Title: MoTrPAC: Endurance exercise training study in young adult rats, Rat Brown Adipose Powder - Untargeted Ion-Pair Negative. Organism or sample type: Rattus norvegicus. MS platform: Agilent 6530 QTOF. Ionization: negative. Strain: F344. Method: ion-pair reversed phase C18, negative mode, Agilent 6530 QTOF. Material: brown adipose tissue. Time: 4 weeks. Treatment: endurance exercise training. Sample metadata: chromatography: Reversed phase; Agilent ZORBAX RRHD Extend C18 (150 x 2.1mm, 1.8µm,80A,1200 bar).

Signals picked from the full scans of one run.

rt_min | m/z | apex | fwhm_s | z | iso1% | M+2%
0.23 | 362.293 | 2.1e3 | 7 | - | - | -
0.27 | 358.962 | 2.0e3 | 19 | - | - | -
0.32 | 155.073 | 2.3e3 | 6 | - | - | -
0.33 | 119.036 | 2.7e3 | 10 | - | - | -
0.35 | 692.914 | 1.8e3 | 19 | - | - | -
0.42 | 558.960 | 3.7e3 | 22 | - | - | -
0.45 | 638.955 | 2.1e3 | 9 | - | - | -
0.45 | 258.992 | 1.9e3 | 44 | - | - | -
0.47 | 574.953 | 3.4e3 | 45 | - | - | -
0.47 | 612.905 | 2.0e3 | 36 | - | - | -
0.48 | 536.920 | 2.3e3 | 23 | - | - | -
0.50 | 452.917 | 2.3e3 | 22 | - | - | -
0.50 | 632.947 | 2.0e3 | 12 | - | - | -
0.52 | 658.939 | 2.4e3 | 40 | - | - | -
0.52 | 618.920 | 2.2e3 | 45 | - | - | -
0.52 | 545.007 | 2.2e3 | 35 | - | - | -
0.53 | 376.925 | 1.9e3 | 39 | - | - | -
0.55 | 464.985 | 1.9e3 | 43 | - | - | -
0.57 | 536.922 | 2.2e3 | 8 | - | - | -
0.60 | 554.882 | 2.0e3 | 27 | - | - | -
0.67 | 428.934 | 2.3e3 | 40 | - | - | -
0.67 | 594.933 | 2.3e3 | 16 | - | - | -
0.67 | 656.950 | 2.0e3 | 13 | - | - | -
0.68 | 642.945 | 1.9e3 | 11 | - | - | -
0.72 | 610.909 | 2.4e3 | 24 | - | - | -
0.77 | 536.915 | 2.3e3 | 21 | - | - | -
0.77 | 562.979 | 2.3e3 | 40 | - | - | -
0.78 | 536.921 | 1.9e3 | 8 | - | - | -
0.83 | 610.903 | 2.0e3 | 8 | - | - | -
0.85 | 452.911 | 2.3e3 | 7 | - | - | -
0.87 | 628.872 | 2.0e3 | 45 | - | - | -
0.90 | 458.971 | 1.9e3 | 28 | - | - | -
0.93 | 494.934 | 2.2e3 | 10 | - | - | -
0.98 | 116.929 | 8.2e3 | 17 | - | - | -
1.02 | 662.977 | 6.0e3 | 3 | - | - | -
1.02 | 678.949 | 4.6e3 | 3 | - | - | -
1.05 | 569.033 | 9.2e3 | 7 | - | - | -
1.05 | 650.044 | 8.2e3 | 7 | - | - | -
1.05 | 1032.974 | 3.8e3 | 9 | - | - | -
1.07 | 840.979 | 7.9e3 | 10 | - | - | -
1.07 | 938.962 | 7.6e3 | 4 | - | - | -
1.07 | 1116.953 | 7.5e3 | 6 | - | - | -
1.07 | 1034.948 | 6.8e3 | 6 | 1 | 49 | 76
1.07 | 757.978 | 5.0e3 | 4 | - | - | -
1.07 | 774.950 | 4.4e3 | 10 | - | - | -
1.07 | 954.937 | 4.1e3 | 4 | - | - | -
1.07 | 1134.928 | 3.2e3 | 4 | - | - | -
1.07 | 968.927 | 2.8e3 | 4 | - | - | -
1.08 | 772.950 | 7.3e3 | 7 | - | - | -
1.08 | 952.941 | 6.8e3 | 4 | - | - | -
1.08 | 870.933 | 5.5e3 | 4 | - | - | -
1.08 | 1132.938 | 5.1e3 | 6 | - | - | -
1.08 | 1050.936 | 5.0e3 | 4 | - | - | -
1.08 | 690.945 | 3.6e3 | 4 | - | - | -
1.08 | 872.933 | 3.3e3 | 4 | - | - | -
1.08 | 1120.958 | 2.9e3 | 4 | - | - | -
1.08 | 1052.922 | 2.8e3 | 4 | - | - | -
1.10 | 1171.902 | 9.8e3 | 4 | - | - | -
1.10 | 924.876 | 9.4e3 | 6 | - | - | -
1.10 | 533.953 | 9.2e3 | 7 | - | - | -
1.10 | 880.953 | 9.1e3 | 7 | - | - | -
1.10 | 896.927 | 8.9e3 | 7 | - | - | -
1.10 | 1188.870 | 8.8e3 | 6 | - | - | -
1.10 | 977.936 | 8.8e3 | 7 | 1 | 95 | -
1.10 | 1141.950 | 7.7e3 | 7 | 1 | 58 | -
1.10 | 1098.943 | 7.1e3 | 4 | - | - | -
1.10 | 254.980 | 7.0e3 | 7 | - | - | -
1.10 | 1076.918 | 6.8e3 | 7 | - | - | -
1.10 | 1043.966 | 6.7e3 | 7 | - | - | -
1.10 | 962.961 | 6.6e3 | 10 | - | - | -
1.10 | 765.998 | 6.6e3 | 4 | - | - | -
1.10 | 1173.903 | 6.5e3 | 6 | - | - | -
1.10 | 1105.926 | 6.2e3 | 7 | - | - | -
1.10 | 550.923 | 6.2e3 | 6 | - | - | -
1.10 | 1158.924 | 5.5e3 | 8 | - | - | -
1.10 | 912.903 | 5.4e3 | 7 | - | - | -
1.10 | 1089.948 | 5.4e3 | 7 | - | - | -
1.10 | 1187.920 | 5.3e3 | 8 | - | - | -
1.10 | 1146.938 | 5.3e3 | 5 | - | - | -
1.10 | 1179.944 | 5.2e3 | 7 | - | - | -
1.10 | 1195.929 | 5.0e3 | 6 | - | - | -
1.10 | 1064.935 | 4.7e3 | 9 | - | - | -
1.10 | 1048.956 | 4.6e3 | 9 | - | - | -
1.10 | 648.904 | 4.6e3 | 6 | - | - | -
1.10 | 241.004 | 4.3e3 | 7 | - | - | -
1.10 | 634.932 | 4.2e3 | 6 | - | - | -
1.10 | 918.946 | 3.5e3 | 7 | - | - | -
1.12 | 1114.908 | 5.8e3 | 7 | - | - | -
1.12 | 1091.896 | 5.3e3 | 6 | - | - | -
1.12 | 864.978 | 4.9e3 | 7 | - | - | -
1.12 | 945.985 | 4.8e3 | 7 | - | - | -
1.12 | 684.991 | 4.7e3 | 9 | - | - | -
1.12 | 224.034 | 4.4e3 | 7 | - | - | -
1.12 | 1081.961 | 4.0e3 | 7 | - | - | -
1.12 | 1106.432 | 3.8e3 | 4 | - | - | -
1.12 | 732.913 | 3.7e3 | 6 | - | - | -
1.12 | 950.968 | 3.4e3 | 6 | - | - | -
1.12 | 1188.436 | 3.3e3 | 5 | 1 | 86 | -
1.12 | 1121.913 | 3.1e3 | 9 | - | - | -
1.12 | 767.073 | 2.1e3 | 5 | - | - | -
1.22 | 359.120 | 7.8e3 | 3 | - | - | -
1.22 | 1107.647 | 4.0e3 | 5 | - | - | -
1.22 | 1189.650 | 2.1e3 | 6 | - | - | -
1.23 | 361.138 | 9.3e3 | 3 | - | - | -
1.23 | 375.154 | 7.0e3 | 3 | - | - | -
1.23 | 325.125 | 5.6e3 | 4 | - | - | -
1.23 | 268.104 | 3.3e3 | 4 | - | - | -
1.23 | 150.079 | 2.4e3 | 6 | - | - | -
1.25 | 345.143 | 8.6e3 | 4 | - | - | -
1.25 | 535.142 | 8.0e3 | 4 | - | - | -
1.25 | 757.271 | 7.8e3 | 4 | - | - | -
1.25 | 882.287 | 7.5e3 | 3 | - | - | -
1.25 | 794.244 | 7.0e3 | 3 | - | - | -
1.25 | 853.269 | 3.8e3 | 3 | - | - | -
1.25 | 596.164 | 2.6e3 | 6 | - | - | -
1.25 | 127.052 | 2.4e3 | 4 | - | - | -
1.26 | 1140.269 | 8.1e3 | 4 | 1 | 34 | -
1.26 | 339.064 | 6.9e3 | 7 | - | - | -
1.26 | 750.201 | 6.2e3 | 4 | - | - | -
1.26 | 508.123 | 6.0e3 | 5 | - | - | -
1.26 | 765.228 | 5.2e3 | 4 | - | - | -
1.26 | 1000.233 | 5.1e3 | 3 | - | - | -
1.26 | 1125.249 | 4.9e3 | 4 | - | - | -
1.26 | 787.171 | 4.8e3 | 3 | - | - | -
1.26 | 973.209 | 4.0e3 | 4 | - | - | -
1.26 | 848.195 | 2.2e3 | 4 | - | - | -
1.26 | 723.181 | 2.0e3 | 3 | - | - | -
1.28 | 866.161 | 7.4e3 | 4 | - | - | -
1.28 | 616.131 | 7.4e3 | 5 | - | - | -
1.28 | 1123.263 | 4.8e3 | 4 | - | - | -
1.28 | 873.230 | 3.9e3 | 5 | - | - | -
1.28 | 885.166 | 3.5e3 | 4 | - | - | -
1.28 | 929.164 | 2.5e3 | 4 | - | - | -
1.28 | 743.146 | 2.4e3 | 5 | - | - | -
1.28 | 760.153 | 2.0e3 | 4 | - | - | -
1.28 | 748.218 | 1.9e3 | 4 | - | - | -
1.28 | 919.120 | 1.9e3 | 4 | - | - | -
1.30 | 521.034 | 2.0e3 | 5 | - | - | -
1.31 | 720.162 | 8.1e3 | 4 | - | - | -
1.31 | 1144.316 | 6.6e3 | 3 | - | - | -
1.31 | 769.277 | 5.6e3 | 4 | - | - | -
1.31 | 1142.285 | 5.6e3 | 4 | - | - | -
1.31 | 394.104 | 1.9e3 | 8 | - | - | -
1.31 | 89.025 | 1.9e3 | 16 | - | - | -
1.33 | 426.131 | 8.2e3 | 3 | - | - | -
1.33 | 310.126 | 7.6e3 | 5 | - | - | -
1.33 | 286.061 | 6.5e3 | 6 | - | - | -
1.33 | 466.124 | 5.9e3 | 5 | - | - | -
1.33 | 577.153 | 5.7e3 | 3 | - | - | -
1.33 | 767.246 | 5.3e3 | 3 | - | - | -
1.33 | 271.004 | 4.6e3 | 9 | - | - | -
1.33 | 964.308 | 4.6e3 | 3 | - | - | -
1.33 | 1148.340 | 4.3e3 | 3 | - | - | -
1.33 | 773.303 | 3.1e3 | 4 | - | - | -
1.33 | 834.254 | 2.9e3 | 3 | - | - | -
1.33 | 334.082 | 2.4e3 | 5 | - | - | -
1.33 | 174.089 | 2.2e3 | 5 | - | - | -
1.33 | 605.197 | 2.0e3 | 5 | - | - | -
1.35 | 166.029 | 5.5e3 | 4 | - | - | -
1.35 | 396.120 | 4.8e3 | 4 | - | - | -
1.35 | 118.052 | 4.5e3 | 9 | - | - | -
1.35 | 1045.011 | 4.2e3 | 4 | - | - | -
1.35 | 714.277 | 3.9e3 | 4 | - | - | -
1.36 | 114.057 | 4.4e3 | 4 | - | - | -
1.36 | 411.096 | 4.2e3 | 4 | - | - | -
1.36 | 277.060 | 3.1e3 | 5 | - | - | -
1.36 | 262.130 | 2.9e3 | 4 | - | - | -
1.38 | 59.015 | 9.5e3 | 10 | - | - | -
1.38 | 431.197 | 6.4e3 | 4 | - | - | -
1.38 | 395.107 | 3.8e3 | 4 | - | - | -
1.38 | 169.008 | 3.7e3 | 3 | - | - | -
1.38 | 229.084 | 3.0e3 | 4 | - | - | -
1.41 | 173.093 | 6.0e3 | 5 | - | - | -
1.41 | 168.043 | 4.2e3 | 15 | - | - | -
1.41 | 510.119 | 3.4e3 | 6 | - | - | -
1.41 | 307.074 | 2.3e3 | 4 | - | - | -
1.43 | 173.010 | 8.3e3 | 12 | - | - | -
1.43 | 281.031 | 6.9e3 | 4 | - | - | -
1.43 | 279.074 | 6.4e3 | 11 | - | - | -
1.43 | 314.028 | 5.7e3 | 15 | - | - | -
1.43 | 299.138 | 5.2e3 | 5 | - | - | -
1.43 | 121.088 | 4.2e3 | 7 | - | - | -
1.43 | 142.999 | 4.1e3 | 11 | - | - | -
1.43 | 359.157 | 4.0e3 | 4 | - | - | -
1.43 | 103.041 | 3.8e3 | 7 | - | - | -
1.43 | 346.055 | 3.5e3 | 8 | - | - | -
1.43 | 296.135 | 3.5e3 | 9 | - | - | -
1.43 | 214.181 | 3.4e3 | 6 | - | - | -
1.43 | 129.020 | 3.1e3 | 10 | - | - | -
1.43 | 349.092 | 2.9e3 | 8 | - | - | -
1.43 | 474.141 | 2.8e3 | 4 | - | - | -
1.43 | 111.009 | 2.8e3 | 8 | - | - | -
1.43 | 211.002 | 2.7e3 | 5 | - | - | -
1.43 | 406.149 | 2.1e3 | 4 | - | - | -
1.43 | 313.010 | 2.0e3 | 12 | - | - | -
1.43 | 333.121 | 1.8e3 | 7 | - | - | -
1.45 | 255.133 | 4.5e3 | 8 | - | - | -
1.45 | 99.009 | 3.9e3 | 11 | - | - | -
1.45 | 331.119 | 3.8e3 | 7 | - | - | -
1.45 | 611.144 | 3.5e3 | 9 | 1 | 39 | -
1.45 | 355.060 | 3.0e3 | 5 | - | - | -
1.45 | 412.117 | 2.6e3 | 7 | - | - | -
1.45 | 243.062 | 2.5e3 | 6 | - | - | -
1.45 | 336.136 | 2.1e3 | 8 | - | - | -
1.45 | 431.093 | 2.0e3 | 9 | - | - | -
1.46 | 112.988 | 4.4e3 | 10 | - | - | -
1.46 | 343.162 | 3.5e3 | 5 | - | - | -
1.46 | 292.033 | 3.1e3 | 9 | - | - | -
1.46 | 226.084 | 3.0e3 | 5 | - | - | -
1.46 | 232.013 | 2.4e3 | 8 | - | - | -
1.48 | 198.075 | 5.3e3 | 10 | - | - | -
1.48 | 456.042 | 2.7e3 | 7 | - | - | -
1.48 | 374.036 | 2.5e3 | 11 | - | - | -
1.48 | 413.121 | 2.3e3 | 10 | - | - | -
1.48 | 260.149 | 2.2e3 | 7 | - | - | -
1.48 | 494.119 | 1.9e3 | 7 | - | - | -
1.48 | 458.041 | 1.8e3 | 11 | - | - | -
1.50 | 274.061 | 5.5e3 | 10 | 1 | 20 | -
1.50 | 356.065 | 3.5e3 | 10 | - | - | -
1.50 | 377.044 | 2.6e3 | 11 | - | - | -
1.51 | 361.077 | 2.2e3 | 9 | - | - | -
1.51 | 205.036 | 1.9e3 | 14 | - | - | -
1.56 | 665.051 | 2.0e3 | 15 | - | - | -
1.58 | 1051.946 | 9.2e3 | 4 | 1 | 35 | -
1.58 | 966.000 | 8.8e3 | 4 | - | - | -
1.58 | 1062.018 | 5.3e3 | 4 | 1 | 26 | -
1.58 | 1155.977 | 4.3e3 | 5 | - | - | -
1.58 | 1061.015 | 4.2e3 | 5 | - | - | -
1.58 | 627.098 | 3.4e3 | 15 | - | - | -
1.58 | 1035.934 | 3.4e3 | 5 | - | - | -
1.58 | 1045.012 | 2.8e3 | 7 | - | - | -
1.58 | 486.079 | 2.5e3 | 15 | - | - | -
1.58 | 1157.976 | 2.3e3 | 5 | - | - | -
1.60 | 464.096 | 5.4e3 | 8 | 1 | 16 | -
1.60 | 222.015 | 3.5e3 | 14 | - | - | -
1.60 | 605.115 | 3.4e3 | 10 | - | - | -
1.60 | 768.116 | 2.9e3 | 7 | - | - | -
1.61 | 303.013 | 9.7e3 | 8 | 1 | 19 | -
1.61 | 281.031 | 6.6e3 | 8 | - | - | -
1.61 | 444.032 | 5.6e3 | 9 | - | - | -
1.61 | 318.984 | 2.5e3 | 10 | - | - | -
1.61 | 255.953 | 2.2e3 | 14 | - | - | -
1.63 | 466.013 | 3.6e3 | 9 | - | - | -
1.63 | 337.956 | 2.6e3 | 10 | - | - | -
1.63 | 239.938 | 2.5e3 | 6 | - | - | -
1.63 | 385.015 | 2.4e3 | 8 | - | - | -
1.63 | 585.049 | 2.3e3 | 7 | - | - | -
1.63 | 541.999 | 2.3e3 | 7 | - | - | -
1.63 | 764.019 | 1.8e3 | 7 | - | - | -
1.65 | 379.000 | 3.7e3 | 9 | - | - | -
1.65 | 474.139 | 2.4e3 | 7 | - | - | -
1.65 | 623.001 | 2.3e3 | 9 | - | - | -
1.65 | 607.032 | 2.1e3 | 9 | - | - | -
1.66 | 383.098 | 3.1e3 | 7 | - | - | -
1.66 | 460.003 | 3.1e3 | 9 | 1 | 47 | -
1.68 | 401.986 | 4.6e3 | 11 | - | - | -
1.68 | 400.981 | 3.8e3 | 37 | - | - | -
1.68 | 333.120 | 2.8e3 | 8 | - | - | -
1.68 | 477.971 | 2.3e3 | 17 | - | - | -
1.68 | 422.966 | 2.1e3 | 9 | - | - | -
1.68 | 419.959 | 2.0e3 | 15 | - | - | -
1.71 | 319.983 | 6.1e3 | 14 | 1 | 21 | -
1.71 | 245.030 | 3.1e3 | 8 | - | - | -
1.71 | 308.966 | 1.8e3 | 12 | - | - | -
1.71 | 390.970 | 1.8e3 | 9 | - | - | -
1.75 | 195.998 | 2.5e3 | 6 | - | - | -
1.75 | 269.010 | 2.3e3 | 7 | - | - | -
1.76 | 311.046 | 2.9e3 | 10 | - | - | -
1.76 | 193.023 | 2.9e3 | 6 | - | - | -
1.76 | 211.002 | 2.8e3 | 12 | - | - | -
1.76 | 282.054 | 2.7e3 | 6 | - | - | -
1.78 | 312.050 | 3.2e3 | 10 | - | - | -
1.78 | 483.989 | 2.9e3 | 28 | - | - | -
1.78 | 491.019 | 2.4e3 | 11 | 1 | 49 | -
1.78 | 572.013 | 2.0e3 | 10 | - | - | -
1.80 | 388.036 | 9.7e3 | 10 | 1 | 18 | 14
1.80 | 230.047 | 9.5e3 | 8 | 1 | 15 | -
1.80 | 375.135 | 7.9e3 | 7 | 1 | 18 | -
1.80 | 319.077 | 7.3e3 | 7 | - | - | -
1.80 | 395.062 | 4.7e3 | 8 | 1 | 27 | -
1.80 | 577.039 | 2.6e3 | 9 | - | - | -
1.80 | 295.040 | 2.0e3 | 8 | - | - | -
1.81 | 488.012 | 5.1e3 | 9 | 1 | 33 | 63
1.81 | 406.009 | 4.3e3 | 9 | 1 | 28 | 63
1.81 | 477.066 | 4.1e3 | 8 | 1 | 31 | -
1.81 | 324.006 | 4.0e3 | 9 | - | - | -
1.81 | 559.068 | 3.6e3 | 7 | - | - | -
1.81 | 326.002 | 2.6e3 | 19 | - | - | -
1.81 | 495.038 | 2.3e3 | 8 | - | - | -
1.81 | 605.980 | 2.2e3 | 9 | - | - | -
1.81 | 328.108 | 2.1e3 | 6 | - | - | -
1.81 | 476.057 | 2.1e3 | 9 | - | - | -
1.81 | 116.972 | 2.0e3 | 21 | - | - | -
1.83 | 552.043 | 4.2e3 | 11 | 1 | 37 | -
1.83 | 570.014 | 3.6e3 | 9 | 1 | 46 | -
1.83 | 464.019 | 3.4e3 | 22 | - | - | -
1.83 | 563.996 | 3.2e3 | 11 | - | - | -
1.83 | 233.022 | 3.2e3 | 8 | - | - | -
1.83 | 546.024 | 3.1e3 | 9 | - | - | -
1.83 | 263.985 | 3.0e3 | 9 | - | - | -
1.83 | 646.002 | 2.8e3 | 11 | - | - | -
1.83 | 628.028 | 2.3e3 | 9 | - | - | -
1.83 | 573.022 | 2.2e3 | 9 | - | - | -
1.83 | 647.996 | 2.1e3 | 13 | - | - | -
1.83 | 173.014 | 2.0e3 | 25 | - | - | -
1.83 | 286.105 | 2.0e3 | 7 | - | - | -
1.83 | 594.027 | 1.9e3 | 9 | - | - | -
1.83 | 401.078 | 1.9e3 | 6 | - | - | -
1.83 | 523.980 | 1.8e3 | 12 | - | - | -
1.85 | 470.040 | 6.5e3 | 10 | - | - | -
1.85 | 143.992 | 3.9e3 | 19 | - | - | -
1.85 | 394.053 | 3.5e3 | 8 | - | - | -
1.85 | 565.993 | 2.3e3 | 13 | - | - | -
1.85 | 492.946 | 2.1e3 | 12 | - | - | -
1.85 | 206.010 | 1.8e3 | 16 | - | - | -
1.86 | 481.991 | 3.2e3 | 26 | - | - | -
1.86 | 61.989 | 2.8e3 | 30 | - | - | -
1.86 | 512.024 | 2.0e3 | 12 | - | - | -
1.86 | 588.010 | 1.9e3 | 12 | - | - | -
1.88 | 146.966 | 3.3e3 | 29 | - | - | -
1.88 | 440.971 | 1.9e3 | 9 | - | - | -
1.88 | 564.988 | 1.9e3 | 25 | - | - | -
1.90 | 316.979 | 6.2e3 | 30 | - | - | -
1.90 | 305.024 | 3.4e3 | 23 | - | - | -
1.90 | 478.987 | 2.9e3 | 6 | - | - | -
1.90 | 494.938 | 2.0e3 | 16 | - | - | -
1.91 | 516.956 | 4.1e3 | 18 | - | - | -
1.91 | 632.896 | 2.6e3 | 18 | - | - | -
1.93 | 638.974 | 5.0e3 | 20 | - | - | -
1.93 | 422.999 | 3.8e3 | 22 | - | - | -
1.93 | 505.000 | 3.1e3 | 19 | - | - | -
1.93 | 714.960 | 2.4e3 | 21 | - | - | -
1.95 | 482.983 | 3.8e3 | 19 | - | - | -
1.95 | 512.934 | 2.6e3 | 17 | - | - | -
1.95 | 232.870 | 2.5e3 | 18 | - | - | -
1.95 | 450.925 | 1.9e3 | 14 | - | - | -
1.95 | 716.955 | 1.9e3 | 14 | - | - | -
1.96 | 434.952 | 3.9e3 | 22 | 1 | 28 | 52
1.96 | 614.985 | 2.3e3 | 14 | - | - | -
1.96 | 814.937 | 2.0e3 | 19 | - | - | -
1.96 | 692.925 | 2.0e3 | 8 | - | - | -
1.98 | 296.901 | 2.4e3 | 17 | - | - | -
1.98 | 587.003 | 2.4e3 | 16 | - | - | -
1.98 | 627.017 | 2.2e3 | 19 | - | - | -
1.98 | 662.982 | 2.1e3 | 11 | - | - | -
1.98 | 410.942 | 2.1e3 | 24 | - | - | -
1.98 | 540.002 | 1.9e3 | 16 | - | - | -
2.00 | 374.993 | 9.1e3 | 21 | - | - | -
2.00 | 398.982 | 8.7e3 | 24 | 1 | 23 | -
2.00 | 456.997 | 8.0e3 | 18 | 1 | 20 | -
2.00 | 479.001 | 4.4e3 | 5 | - | - | -
2.00 | 315.002 | 4.2e3 | 11 | - | - | -
2.00 | 476.966 | 4.1e3 | 23 | - | - | -
2.00 | 640.970 | 3.3e3 | 18 | - | - | -
2.00 | 368.921 | 2.7e3 | 21 | - | - | -
2.00 | 616.925 | 2.5e3 | 19 | - | - | -
2.00 | 534.922 | 2.3e3 | 14 | - | - | -
2.00 | 374.927 | 2.2e3 | 19 | - | - | -
2.00 | 634.890 | 2.1e3 | 16 | - | - | -
2.00 | 610.912 | 2.0e3 | 11 | - | - | -
2.01 | 556.972 | 8.7e3 | 19 | 1 | 31 | 50
2.01 | 392.966 | 5.9e3 | 26 | - | - | -
2.01 | 592.939 | 4.4e3 | 14 | 1 | 31 | 48
2.01 | 510.937 | 4.3e3 | 15 | - | - | -
2.01 | 562.988 | 4.0e3 | 19 | - | - | -
2.01 | 496.972 | 3.7e3 | 13 | - | - | -
2.01 | 598.959 | 3.3e3 | 17 | - | - | -
2.01 | 614.926 | 2.8e3 | 19 | - | - | -
2.01 | 554.995 | 2.6e3 | 10 | - | - | -
2.01 | 340.995 | 2.6e3 | 22 | - | - | -
2.01 | 223.020 | 2.5e3 | 23 | - | - | -
2.01 | 738.954 | 2.1e3 | 20 | - | - | -
2.01 | 680.959 | 2.0e3 | 16 | - | - | -
2.01 | 452.918 | 1.9e3 | 21 | - | - | -
2.03 | 332.976 | 6.0e3 | 11 | - | - | -
2.03 | 236.972 | 5.4e3 | 30 | - | - | -
2.03 | 574.959 | 4.7e3 | 9 | - | - | -
2.03 | 293.020 | 3.9e3 | 10 | - | - | -
2.03 | 580.985 | 3.8e3 | 18 | - | - | -
2.03 | 510.934 | 3.8e3 | 18 | - | - | -
2.03 | 496.976 | 3.3e3 | 9 | - | - | -
2.03 | 233.000 | 2.9e3 | 12 | - | - | -
2.03 | 578.967 | 2.5e3 | 10 | - | - | -
2.03 | 596.964 | 2.0e3 | 6 | - | - | -
2.03 | 550.891 | 1.9e3 | 20 | - | - | -
2.05 | 375.022 | 8.3e3 | 13 | 1 | 19 | -
2.05 | 250.972 | 6.3e3 | 10 | - | - | -
2.05 | 414.978 | 5.8e3 | 12 | 1 | 24 | 95
2.05 | 479.005 | 5.3e3 | 4 | - | - | -
2.05 | 498.982 | 4.9e3 | 18 | - | - | -
2.05 | 621.001 | 4.4e3 | 18 | - | - | -
2.05 | 451.038 | 3.6e3 | 7 | - | - | -
2.05 | 334.974 | 3.6e3 | 15 | - | - | -
2.05 | 572.966 | 3.5e3 | 10 | 1 | 46 | -
2.05 | 508.939 | 3.4e3 | 9 | - | - | -
2.05 | 532.926 | 3.2e3 | 17 | - | - | -
2.05 | 408.963 | 2.8e3 | 11 | - | - | -
2.05 | 632.957 | 2.7e3 | 23 | - | - | -
2.05 | 469.027 | 2.2e3 | 11 | - | - | -
2.05 | 703.004 | 2.2e3 | 18 | - | - | -
